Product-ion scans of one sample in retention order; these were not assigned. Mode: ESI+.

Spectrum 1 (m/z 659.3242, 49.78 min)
major (10-100%):
524.8725 525.6484 649.1315 650.1937 651.2672
minor (0-10%):
177.1670 221.2763 251.8170 273.7539 339.4178 376.8374 383.2718 420.7570 443.1231 606.0821 628.2805 640.7893 641.6550

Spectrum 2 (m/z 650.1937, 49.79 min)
major (10-100%):
221.0930 229.7714 354.8871 516.2900 525.1658 605.9315 628.1804
minor (0-10%):
265.2960 273.7049 295.7423 339.2785 353.2496 376.6581 383.4378 465.0130 517.1422 606.7642 635.4143

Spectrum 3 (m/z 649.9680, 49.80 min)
major (10-100%):
177.0968 221.2056 251.7393 295.7666 525.0190 606.0922 627.9799
minor (0-10%):
243.2767 265.2892 273.9369 339.6714 353.4324 355.1636 376.7580 383.2319 397.1240 516.4762 597.1641

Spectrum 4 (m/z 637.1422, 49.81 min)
major (10-100%):
229.8260 251.7725 265.2704 295.7196 309.3796 313.1913 317.6794 319.8275 341.6959 342.3942 357.2764 363.9147 385.8948 516.5398 524.7890 525.6447 593.0826 614.9869

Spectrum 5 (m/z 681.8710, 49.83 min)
major (10-100%):
221.1768 251.8102 273.7828 355.7491 378.0107 385.3187 399.9651 546.8711 547.5748 629.2272 651.0587 663.5458 664.5761 672.9885 673.7003
minor (0-10%):
295.9608 341.4012 422.0814

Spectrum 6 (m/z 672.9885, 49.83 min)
major (10-100%):
221.1575 251.7947 273.7740 295.7573 309.3039 326.3483 333.8416 341.2709 355.9393 377.7372 385.3967 399.9583 546.9887 607.0043 628.9875 650.9201
minor (0-10%):
397.4543 552.4420

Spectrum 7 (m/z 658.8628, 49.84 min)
major (10-100%):
525.1762 649.3415 650.2621 651.2808
minor (0-10%):
177.1853 221.2343 229.8320 251.7862 273.8755 295.9449 317.7576 376.9319 383.4445 398.7635 526.0756 606.2460 628.2104 641.2494

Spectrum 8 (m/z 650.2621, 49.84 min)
major (10-100%):
207.8763 221.2271 251.8318 265.1895 273.7632 354.9208 371.2169 376.9138 398.4853 502.8998 516.4747 525.0250 525.9641 605.9025 606.7109 628.1448
minor (0-10%):
552.8386 594.5305

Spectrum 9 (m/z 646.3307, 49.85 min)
major (10-100%):
525.1305 637.1965 638.1922
minor (0-10%):
177.1642 221.1691 295.7509 313.2192 342.0573 363.8689 386.2024 503.1292 526.2135 592.9036 593.6761 615.2490 627.7903 628.5417 636.1354

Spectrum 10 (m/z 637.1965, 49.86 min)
major (10-100%):
133.1549 221.1846 229.8630 251.9572 295.6801 313.2255 319.9314 341.7130 342.3890 357.2516 385.9332 516.5535 525.0591 593.2426 615.1713
minor (0-10%):
309.2690 480.6661 525.9321

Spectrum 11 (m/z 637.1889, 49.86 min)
major (10-100%):
133.1519 177.2113 221.2644 251.8863 273.7879 309.2171 319.9866 341.8239 353.3351 357.1995 363.6884 385.7271 480.4285 516.4858 524.7748 525.5934 592.9805 615.0052

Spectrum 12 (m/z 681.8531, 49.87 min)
major (10-100%):
177.1003 221.0927 251.7640 273.9362 355.9922 377.9447 385.2089 399.9996 546.8517 547.6405 629.2155 650.9446 663.4456 664.5607 672.9667 673.7123
minor (0-10%):
309.2444 651.7029

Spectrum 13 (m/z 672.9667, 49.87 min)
major (10-100%):
177.1506 229.8689 242.9940 265.1323 273.7781 295.6818 333.8688 341.2443 353.2311 355.8294 377.9612 385.3233 494.5274 508.4761 546.8767 547.5054 628.9617 651.2255

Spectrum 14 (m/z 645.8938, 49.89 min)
major (10-100%):
273.7214 363.9903 386.0617 525.1617 593.2315 636.8984 637.6780
minor (0-10%):
177.0890 221.2373 251.8659 295.8253 341.9991 357.3177 503.0913 615.1877 627.2468 628.7513 635.1982

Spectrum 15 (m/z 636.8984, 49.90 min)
major (10-100%):
133.1603 177.2056 221.1220 251.7166 265.2205 309.3694 319.9902 341.7148 353.1611 357.2856 363.8638 385.8040 480.6646 516.5358 524.9974 591.9366 593.1609 614.8909

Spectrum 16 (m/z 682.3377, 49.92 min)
major (10-100%):
546.8859 547.6855 663.6154 664.5807 673.1772 674.2214
minor (0-10%):
177.1984 221.2582 251.8059 273.9001 355.9689 378.0951 385.2310 399.9607 422.0636 629.7026 651.0881 672.3465

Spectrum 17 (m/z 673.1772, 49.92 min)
major (10-100%):
177.2084 221.1950 265.1985 273.9576 295.7001 309.2910 356.0491 377.8380 399.7844 547.0222 629.2465 650.9950 651.9769
minor (0-10%):
333.9642 385.2878 429.3916 553.8371 606.9377

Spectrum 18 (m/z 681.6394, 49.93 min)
major (10-100%):
177.1704 221.1882 295.7998 356.0580 378.0294 385.3364 399.7129 547.0712 650.9812 663.6229 664.6670 673.2013
minor (0-10%):
229.7796 251.8333 333.8663 341.2659 421.9013 548.1427

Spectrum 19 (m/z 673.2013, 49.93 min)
major (10-100%):
177.2176 229.7802 251.8096 265.1520 273.8818 309.2422 334.0232 341.2235 355.9507 377.7335 399.7274 546.9460 547.5915 607.2227 628.9481 629.8836 651.0215 651.7884

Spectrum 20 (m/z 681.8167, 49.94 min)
major (10-100%):
229.7657 251.8212 273.8405 356.0168 377.9880 385.3206 399.7831 421.8886 546.9146 547.6237 629.0491 663.5836 664.6339 673.0290 673.7814
minor (0-10%):
295.8486 629.7223 650.9853

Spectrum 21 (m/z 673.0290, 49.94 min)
major (10-100%):
229.8013 251.7325 273.7134 296.0210 309.3225 333.7309 355.9283 377.9656 385.2861 399.8952 422.0163 538.4379 546.9172 547.5527 596.7247 607.3287 629.0915 650.9993

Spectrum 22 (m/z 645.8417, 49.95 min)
major (10-100%):
525.0832 636.3598 637.2151
minor (0-10%):
177.2189 221.1702 295.8572 313.3051 341.7092 357.3229 363.7978 385.9411 407.9706 592.9571 593.6797 615.2048 627.2419 635.1237 638.1506

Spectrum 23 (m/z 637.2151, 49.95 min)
major (10-100%):
177.1664 229.7668 251.8379 265.0635 273.7660 295.6790 319.9773 341.9375 357.2271 363.8337 385.6936 407.8241 502.9229 516.5717 524.9659 583.9149 592.8786 615.2908

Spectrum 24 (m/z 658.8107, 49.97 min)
major (10-100%):
525.0807 649.1271 650.1402 651.1831
minor (0-10%):
221.2155 229.8563 251.8898 265.1657 317.7223 339.3831 355.1830 376.7002 526.0298 605.9518 606.7801 628.1998 640.5729 641.5621

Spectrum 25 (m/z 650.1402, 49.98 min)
major (10-100%):
207.7641 221.1770 229.8474 309.3683 339.2982 377.1052 383.1126 516.5303 524.9864 605.8954 628.3725
minor (0-10%):
251.8653 295.6942 353.1663 354.7151 376.0867 397.4840 644.2598

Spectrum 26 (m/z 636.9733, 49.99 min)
major (10-100%):
177.1396 221.2508 229.8315 251.9116 265.1698 295.7043 309.3038 319.7941 341.9698 357.2178 363.9914 407.7932 503.0179 516.4022 524.9014 525.7862 593.1163 614.8393

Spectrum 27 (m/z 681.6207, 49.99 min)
major (10-100%):
221.2057 229.7710 355.7719 385.3182 547.1109 629.2232 651.2311 663.5871 664.6150 673.2303
minor (0-10%):
177.2195 265.2027 317.7206 341.3297 377.8317 399.7691 652.3174 674.2161

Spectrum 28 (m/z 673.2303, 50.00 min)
major (10-100%):
229.7854 251.7248 273.9167 333.8694 353.3821 355.8183 377.7386 385.3533 399.8423 450.0081 508.4660 546.9638 547.7726 605.4796 617.4142 620.0041 629.4773 649.3104

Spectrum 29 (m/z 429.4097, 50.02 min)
major (10-100%):
235.1279 382.3220 384.3851 411.2136 412.2395
minor (0-10%):
217.1916 236.1884 269.2289 366.2530 383.4089 385.3844 409.1736 410.1700

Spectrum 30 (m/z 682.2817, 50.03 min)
major (10-100%):
546.9344 547.6299 664.6069 673.1744
minor (0-10%):
177.1838 221.2549 229.8904 273.9532 295.8810 341.3109 355.9569 377.9834 385.2267 399.9973 629.2533 650.8975 663.5505 674.1461

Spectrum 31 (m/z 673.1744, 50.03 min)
major (10-100%):
177.1995 207.8786 251.8452 265.1811 273.8375 333.9723 341.3228 355.7740 377.8609 385.4248 421.8861 443.8616 538.2967 547.1098 552.6745 629.2280 651.2554
minor (0-10%):
508.5222

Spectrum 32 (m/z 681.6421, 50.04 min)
major (10-100%):
273.7871 355.9888 377.8460 385.4055 547.1244 629.2415 651.3113 663.5472 664.6188 673.1901
minor (0-10%):
177.1933 207.7703 221.1211 295.8213 309.2397 341.3202 399.7965 548.1748

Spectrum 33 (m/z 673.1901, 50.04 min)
major (10-100%):
243.2532 295.9871 333.8869 341.3802 355.8249 385.3088 399.8596 422.2154 443.8358 546.9416 552.4485 606.7325 629.1207 647.3139 652.5038
minor (0-10%):
353.3398 575.8574 641.9360

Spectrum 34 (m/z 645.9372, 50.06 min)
major (10-100%):
525.1069 627.6430 636.1094 637.2048
minor (0-10%):
177.2296 221.2361 251.9510 273.9312 342.0853 357.3337 363.7742 385.8539 526.0068 592.9476 614.9614 626.8563 634.9164 638.2984

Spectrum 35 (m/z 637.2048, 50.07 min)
major (10-100%):
207.7810 221.1451 229.8008 265.2777 309.3443 313.3046 317.9437 319.8794 341.8466 357.2792 363.8131 385.7485 502.8250 516.4066 525.0613 592.9478 593.6387 614.8840

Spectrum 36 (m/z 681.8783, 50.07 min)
major (10-100%):
177.2027 221.1566 229.9242 251.8090 273.8375 341.3452 355.7208 378.0395 385.3604 399.8976 547.1827 629.2508 650.9868 663.6333 664.5797 672.4150 673.0822 673.7519

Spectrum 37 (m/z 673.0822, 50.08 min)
major (10-100%):
199.2409 221.2588 229.7687 265.3171 273.8278 295.6911 333.8298 355.7139 377.8868 385.2349 400.0001 538.7599 546.8955 547.5783 552.6115 607.2496 629.0981 651.0322

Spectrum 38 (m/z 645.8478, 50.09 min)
major (10-100%):
524.9812 525.6245 593.2278 627.1231 628.2594 635.2505 636.8829 637.6548
minor (0-10%):
273.8539 295.8118 341.7629 357.2193 363.6541 386.0400 407.9522 503.1318 615.2023 629.0980

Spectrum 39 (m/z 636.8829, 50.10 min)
major (10-100%):
133.1530 207.8696 221.1506 229.7425 243.2435 251.8473 265.2725 273.7274 313.2335 341.8142 353.2042 363.9583 385.7552 502.9261 516.4092 525.0585 593.1008 615.3168

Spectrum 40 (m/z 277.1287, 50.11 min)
major (10-100%):
199.1395 217.2324 259.2908

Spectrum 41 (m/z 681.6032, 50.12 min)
major (10-100%):
355.9462 378.0446 385.3747 399.9926 422.0347 547.1411 629.7254 651.2778 663.6519 664.6725 673.1161
minor (0-10%):
177.1092 221.2313 333.9705 341.2475 548.0673 652.2304 674.3090

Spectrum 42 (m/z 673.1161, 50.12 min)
major (10-100%):
199.2267 221.1579 229.8693 251.8217 273.7895 297.3688 326.0340 334.0787 355.8449 377.9093 385.2002 400.0175 422.0181 547.0452 585.1573 619.7974 629.1307 651.1378

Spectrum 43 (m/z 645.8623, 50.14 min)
major (10-100%):
524.7726 525.6456 627.2932 634.9158 635.9576 637.1588
minor (0-10%):
177.1470 229.8192 251.8409 295.7698 341.9931 364.0050 407.8506 593.0635 593.7139 615.2407 628.2824 638.2098

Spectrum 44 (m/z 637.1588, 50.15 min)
major (10-100%):
177.1068 251.7154 273.8527 295.8768 309.2528 319.9907 342.0085 353.3643 357.3882 361.9378 363.9725 503.5192 516.4147 524.8239 525.6687 593.1519 614.9948 615.6884

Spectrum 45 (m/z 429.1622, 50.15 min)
major (10-100%):
235.1091 382.3368 384.3568 411.0779 412.1310
minor (0-10%):
217.2256 269.1647 338.4131 366.2783 381.2278 383.4139 385.3984 409.2245 419.7687

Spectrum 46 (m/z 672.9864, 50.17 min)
major (10-100%):
177.1559 221.2699 265.2980 273.8598 295.7511 309.2832 333.8396 341.3978 353.2043 355.8411 377.7712 397.3478 400.0734 515.8970 546.8249 547.5383 628.9332 650.9199

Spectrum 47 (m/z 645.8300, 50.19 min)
major (10-100%):
385.8315 525.1108 593.2365 627.2855 628.1235 635.1543 636.3994 637.1431 637.8033
minor (0-10%):
229.8658 295.7813 357.3028 363.7295 503.0827 526.1795 615.1431 626.6544 629.1849

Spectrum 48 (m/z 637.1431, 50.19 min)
major (10-100%):
133.0962 177.1626 221.2470 229.7656 265.2039 295.7134 309.2932 341.6914 353.3017 357.3839 363.7792 385.7459 503.5175 516.3546 525.0107 592.9636 615.1127 626.9108

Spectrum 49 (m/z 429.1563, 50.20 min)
major (10-100%):
235.1256 382.2397 384.2467 411.0905 412.1024
minor (0-10%):
217.1650 269.1919 336.3683 366.2861 385.3213 409.1620 410.0757 419.9318

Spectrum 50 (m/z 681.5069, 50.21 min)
major (10-100%):
221.2003 251.8182 273.8918 295.9536 356.0595 378.0747 385.3360 399.7282 546.8737 547.6022 628.9221 629.7021 651.6730 663.6585 664.6685 672.1016 673.1718
minor (0-10%):
341.3059

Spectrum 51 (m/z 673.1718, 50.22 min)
major (10-100%):
221.1718 229.7380 251.8576 265.2450 273.7180 326.0877 333.7729 353.2952 355.9708 377.8738 421.2810 546.8081 547.6839 628.4656 629.4880 649.4459 650.9246 651.9930

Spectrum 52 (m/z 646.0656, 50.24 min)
major (10-100%):
525.1534 627.2676 628.2828 635.1711 636.2744 637.0464 637.7094
minor (0-10%):
229.8177 251.7741 273.8086 341.6584 363.6808 385.7525 503.2613 593.2827 615.2314 626.6342 629.4057

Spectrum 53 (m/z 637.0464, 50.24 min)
major (10-100%):
133.0724 207.8868 221.2512 229.7655 251.7419 265.1252 273.8105 295.8477 309.3211 317.7438 319.9283 341.6854 363.7123 385.6901 397.3343 502.9972 525.0166 615.2515

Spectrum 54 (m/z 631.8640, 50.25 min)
major (10-100%):
406.4085 525.1432 623.1959
minor (0-10%):
177.2135 221.1686 229.8323 249.1713 251.8610 327.7017 329.3901 349.7691 371.7317 393.9358 526.0563 579.0030 601.1175 614.8050 624.1474

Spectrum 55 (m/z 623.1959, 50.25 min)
major (10-100%):
229.7905 273.8163 285.1630 295.7272 305.8737 317.7064 327.8768 329.1820 349.8139 371.9483 393.8823 481.4321 516.4917 525.0210 578.8433 600.8463
minor (0-10%):
569.8874 613.3715

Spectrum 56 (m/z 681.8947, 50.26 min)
major (10-100%):
377.9685 547.1078 629.2892 663.6788 664.6365 672.0524 673.1374
minor (0-10%):
177.1351 221.1297 295.8338 341.3374 355.7957 385.2152 399.8276 421.8134 650.9540 651.6826 674.1370

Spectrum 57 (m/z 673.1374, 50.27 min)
major (10-100%):
251.9723 265.2906 273.7800 309.3273 333.8947 355.7853 377.8245 385.3763 547.0661 628.5839 629.1917 650.3712 651.1771
minor (0-10%):
207.7963 221.1031 400.0326 598.2361 629.9832

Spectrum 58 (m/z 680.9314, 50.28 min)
major (10-100%):
221.2002 251.8818 265.1879 273.7652 341.2490 355.9857 377.9893 385.2645 399.6574 547.0825 628.7808 629.7522 650.9105 651.6016 663.5338 664.6917 671.9946 673.1442

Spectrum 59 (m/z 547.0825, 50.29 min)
major (10-100%):
133.0860 199.1364 221.1855 229.9168 251.8235 273.8960 295.6955 309.3322 317.7472 327.3442 339.9063 353.2082 397.3985 503.0984 525.2723 538.5460
minor (0-10%):
243.2932 516.3530

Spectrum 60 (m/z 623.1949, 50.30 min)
major (10-100%):
207.8598 221.2443 229.8193 243.2336 273.7538 295.9201 305.8320 327.8587 329.3062 349.9930 371.7467 372.4465 516.7302 525.0014 526.1049 578.9763 601.0692
minor (0-10%):
177.1443

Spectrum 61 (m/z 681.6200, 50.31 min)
major (10-100%):
221.2078 229.7744 355.8232 377.7643 385.4291 399.8315 421.9017 547.1219 548.0530 629.2794 651.1875 663.5515 664.6105 672.2090 672.9811 673.6741
minor (0-10%):
341.4023 652.5503

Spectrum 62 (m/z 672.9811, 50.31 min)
major (10-100%):
177.2294 221.2753 229.8154 265.1788 273.7340 295.8466 317.7294 333.9027 339.2618 355.7270 376.7655 377.7189 399.7401 422.1506 538.1906 547.0961 628.9485 650.8100

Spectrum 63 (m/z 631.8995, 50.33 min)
major (10-100%):
349.9697 406.3758 524.9438 525.6500 579.1984 601.4810 622.9537 623.6666
minor (0-10%):
177.1803 221.1820 249.1530 251.7919 273.7981 295.8606 327.7488 329.3414 372.0040 614.2405

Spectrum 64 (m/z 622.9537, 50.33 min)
major (10-100%):
177.1662 221.0916 265.3132 273.7686 285.3077 295.7131 305.7809 327.7517 349.7979 371.7976 516.3047 525.0528 578.9683 579.8122 601.1727
minor (0-10%):
243.2200 328.8424 415.7794

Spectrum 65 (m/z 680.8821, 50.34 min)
major (10-100%):
221.1649 229.8210 251.8349 295.7928 309.2329 341.3140 355.7309 377.7821 385.3737 421.6629 538.1599 547.0906 629.1578 651.1588 663.5553 664.4905 672.2189 673.1312

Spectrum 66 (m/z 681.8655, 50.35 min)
major (10-100%):
221.1790 251.8369 273.6949 356.0095 378.0578 547.1049 629.2435 663.5502 664.6182 671.9836 672.9304 673.6667
minor (0-10%):
177.2173 341.4101 385.3995 400.0856 548.1726 651.7507

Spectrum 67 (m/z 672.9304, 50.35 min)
major (10-100%):
177.1632 199.2422 221.1862 251.7991 273.7186 309.2604 377.8445 546.9921 629.0218
minor (0-10%):
265.2371 326.2826 355.8970 399.7224 502.9708 516.8469 538.5491 650.8320 651.5892

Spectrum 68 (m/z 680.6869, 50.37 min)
major (10-100%):
177.1595 221.1916 265.1570 273.8209 295.8685 355.9629 378.0235 385.2881 399.7685 421.6584 546.8480 547.5189 628.9985 651.3304 663.5241 664.8156 672.1395 673.1542

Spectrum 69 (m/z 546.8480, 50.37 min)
major (10-100%):
133.1552 177.2195 221.2156 229.7746 265.1214 273.7921 295.7004 339.9634 353.1247 480.9567 494.2019 502.8611 525.0668 529.3068 538.4410 539.1770
minor (0-10%):
228.7692 375.8674

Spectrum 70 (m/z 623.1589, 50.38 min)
major (10-100%):
133.1596 199.1960 251.7608 273.7340 285.3379 295.7550 305.7838 309.2976 317.8476 327.8038 329.3162 349.7825 371.8830 516.5427 525.0760 579.0240 601.1722
minor (0-10%):
177.2178

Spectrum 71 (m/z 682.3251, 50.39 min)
major (10-100%):
251.8005 547.1258 548.1697 629.3246 672.0378 672.9290 673.7112
minor (0-10%):
221.2309 265.2263 273.8571 295.8426 356.0996 377.7917 399.9446 421.9582 651.3350 663.6672 664.6123

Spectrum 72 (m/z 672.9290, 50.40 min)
major (10-100%):
238.2890 243.2502 251.7365 273.7770 295.7512 333.8525 355.9259 378.0996 385.1970 399.4213 547.0449 548.1365 629.1624 649.9429 650.8114 651.6712
minor (0-10%):
326.3784 353.3022

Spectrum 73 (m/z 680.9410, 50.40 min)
major (10-100%):
177.1174 207.7891 221.1303 265.2321 295.8608 333.9097 355.9662 377.7769 385.4503 538.2193 547.0685 548.0458 629.2924 651.3655 663.4874 664.3636 672.1837 673.1804

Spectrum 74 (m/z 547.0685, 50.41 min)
major (10-100%):
177.1544 221.2550 250.8597 251.8089 273.7966 295.8248 353.3792 384.0370 459.0398 494.3009 503.0645 525.0117 529.1685 538.2983 539.0477
minor (0-10%):
369.4413 406.3724 516.3608

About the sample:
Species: Natrarchaeobius haloalkaliphilus
Acquired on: LTQ XL
Sample: setting: hypersaline lake isolate; material: archaeal biomass lipid extract
Title: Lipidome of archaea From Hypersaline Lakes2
